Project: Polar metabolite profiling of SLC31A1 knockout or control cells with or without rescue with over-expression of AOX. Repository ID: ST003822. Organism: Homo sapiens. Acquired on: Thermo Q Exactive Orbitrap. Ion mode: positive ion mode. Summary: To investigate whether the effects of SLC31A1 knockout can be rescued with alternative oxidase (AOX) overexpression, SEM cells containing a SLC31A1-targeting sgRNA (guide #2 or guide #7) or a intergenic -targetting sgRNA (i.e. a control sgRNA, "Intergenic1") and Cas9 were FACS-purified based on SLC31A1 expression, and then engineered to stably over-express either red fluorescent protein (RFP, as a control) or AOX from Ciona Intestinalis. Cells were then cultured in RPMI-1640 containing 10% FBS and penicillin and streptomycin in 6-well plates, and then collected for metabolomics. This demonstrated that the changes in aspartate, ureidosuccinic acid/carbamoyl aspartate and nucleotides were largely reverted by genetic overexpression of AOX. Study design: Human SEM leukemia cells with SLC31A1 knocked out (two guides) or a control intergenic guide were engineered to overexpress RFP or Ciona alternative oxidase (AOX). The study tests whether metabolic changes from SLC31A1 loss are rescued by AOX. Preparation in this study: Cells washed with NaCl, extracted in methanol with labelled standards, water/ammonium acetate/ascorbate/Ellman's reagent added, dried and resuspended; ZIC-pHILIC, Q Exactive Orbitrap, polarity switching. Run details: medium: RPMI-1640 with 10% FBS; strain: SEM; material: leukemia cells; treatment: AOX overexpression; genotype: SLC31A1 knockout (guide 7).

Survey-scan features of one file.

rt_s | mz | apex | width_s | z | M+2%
665 | 305.098 | 1.0e6 | 12 | 1 | -
667 | 470.081 | 4.6e5 | 15 | 1 | -
671 | 404.025 | 1.4e6 | 15 | 1 | 3
681 | 347.072 | 2.3e6 | 18 | 1 | -
682 | 364.099 | 1.8e6 | 14 | 1 | -
685 | 184.109 | 4.2e6 | 93 | - | -
685 | 123.041 | 7.6e5 | 17 | 1 | 14
687 | 164.068 | 1.1e6 | 18 | 1 | 14
687 | 195.026 | 6.3e5 | 14 | - | -
688 | 307.078 | 6.4e5 | 14 | 1 | -
688 | 366.066 | 5.2e5 | 20 | 1 | -
694 | 322.077 | 8.4e5 | 14 | 1 | -
697 | 619.164 | 4.3e5 | 12 | 1 | 9
702 | 201.040 | 7.6e5 | 15 | 1 | -
704 | 164.103 | 1.4e6 | 58 | 1 | -
707 | 364.099 | 2.1e6 | 15 | 1 | -
708 | 444.032 | 3.7e6 | 18 | 1 | 3
710 | 307.077 | 4.8e5 | 15 | 1 | -
713 | 184.074 | 1.9e6 | 17 | - | -
714 | 363.067 | 4.3e5 | 12 | - | -
717 | 361.040 | 1.0e6 | 18 | 1 | -
719 | 378.067 | 5.4e5 | 18 | 1 | -
719 | 383.022 | 5.1e5 | 17 | 1 | -
728 | 480.099 | 5.0e5 | 17 | 1 | -
731 | 306.093 | 1.2e6 | 12 | 1 | -
731 | 328.075 | 5.1e5 | 12 | 1 | -
734 | 402.087 | 5.6e5 | 15 | 1 | -
748 | 133.097 | 5.7e5 | 18 | 1 | -
762 | 101.071 | 3.7e6 | 12 | - | -
762 | 366.065 | 9.0e5 | 17 | 1 | 3
762 | 371.021 | 4.9e5 | 17 | 1 | -
768 | 101.071 | 5.3e6 | 6 | - | -
777 | 101.071 | 6.0e6 | 54 | - | -
777 | 100.087 | 1.6e6 | 68 | - | -
801 | 322.076 | 5.8e6 | 12 | 1 | 2
801 | 344.058 | 4.0e6 | 12 | 1 | 2
801 | 304.066 | 5.4e5 | 12 | 1 | -
801 | 665.126 | 4.9e5 | 9 | 1 | 8
802 | 367.133 | 8.2e5 | 11 | 1 | 2
802 | 203.103 | 5.9e5 | 63 | 1 | -
802 | 360.032 | 5.7e5 | 12 | - | -
816 | 155.127 | 2.0e6 | 11 | - | -
818 | 137.104 | 9.8e5 | 22 | - | -
818 | 130.086 | 6.0e5 | 23 | 1 | -
827 | 101.071 | 2.7e6 | 12 | - | -
845 | 175.119 | 4.1e7 | 14 | 1 | -
845 | 171.149 | 8.6e5 | 77 | - | -
845 | 158.092 | 5.5e5 | 22 | - | -
847 | 176.116 | 6.0e5 | 22 | 1 | -
848 | 185.127 | 1.2e7 | 25 | - | -
848 | 184.124 | 5.7e5 | 22 | - | -
848 | 197.101 | 4.9e5 | 25 | 1 | -
852 | 101.071 | 2.1e6 | 29 | - | -
865 | 74.096 | 1.2e6 | 488 | - | -
865 | 100.087 | 5.4e5 | 62 | - | -
923 | 164.103 | 6.8e5 | 25 | - | -
942 | 164.103 | 7.1e5 | 26 | - | -
957 | 164.103 | 6.7e5 | 12 | - | -
965 | 164.067 | 4.7e5 | 22 | - | -
973 | 164.067 | 4.3e5 | 8 | - | -
982 | 176.103 | 1.0e6 | 33 | 1 | 1
982 | 164.103 | 8.6e5 | 11 | - | -
990 | 164.103 | 1.0e6 | 8 | - | -
997 | 164.103 | 1.4e6 | 8 | - | -
1004 | 146.165 | 4.5e5 | 109 | - | -
1011 | 164.103 | 1.7e6 | 17 | 1 | -
1015 | 146.165 | 5.2e5 | 11 | - | -
1029 | 128.954 | 8.6e5 | 34 | - | -
1033 | 146.165 | 6.3e5 | 28 | - | -
1036 | 165.087 | 6.5e6 | 37 | 1 | -
1039 | 128.954 | 1.1e6 | 11 | - | -
1057 | 171.149 | 8.4e5 | 296 | - | -
1061 | 130.958 | 1.0e6 | 6 | - | -
1067 | 128.947 | 2.0e6 | 18 | - | -
1067 | 130.958 | 1.9e6 | 6 | - | -
1067 | 128.946 | 1.0e6 | 10 | - | -
1068 | 169.980 | 6.3e5 | 29 | - | -
1070 | 234.908 | 6.7e5 | 28 | - | -
1070 | 274.898 | 6.0e5 | 26 | - | -
1070 | 875.769 | 5.7e5 | 18 | - | -
1070 | 758.812 | 4.4e5 | 25 | - | -
1070 | 250.949 | 4.3e5 | 25 | - | -
1071 | 128.914 | 8.7e5 | 13 | - | -
1071 | 316.919 | 7.3e5 | 26 | - | -
1071 | 634.815 | 5.8e5 | 20 | - | -
1071 | 674.831 | 5.5e5 | 20 | - | -
1071 | 791.787 | 5.1e5 | 23 | - | -
1073 | 464.881 | 6.1e6 | 26 | 1 | -
1073 | 486.864 | 5.9e6 | 26 | - | -
1073 | 570.845 | 5.7e6 | 25 | 1 | -
1073 | 508.846 | 5.2e6 | 25 | 1 | 5
1073 | 676.804 | 4.1e6 | 23 | 1 | 5
1073 | 632.843 | 3.9e6 | 25 | 1 | 6
1073 | 548.866 | 3.7e6 | 25 | 1 | 6
1073 | 614.806 | 3.6e6 | 25 | 1 | 4
1073 | 716.824 | 3.3e6 | 23 | 1 | -
1073 | 738.808 | 2.7e6 | 23 | 1 | -
1073 | 822.789 | 2.4e6 | 23 | 1 | -
1073 | 968.770 | 1.7e6 | 22 | 1 | -
1073 | 610.860 | 1.6e6 | 25 | - | -
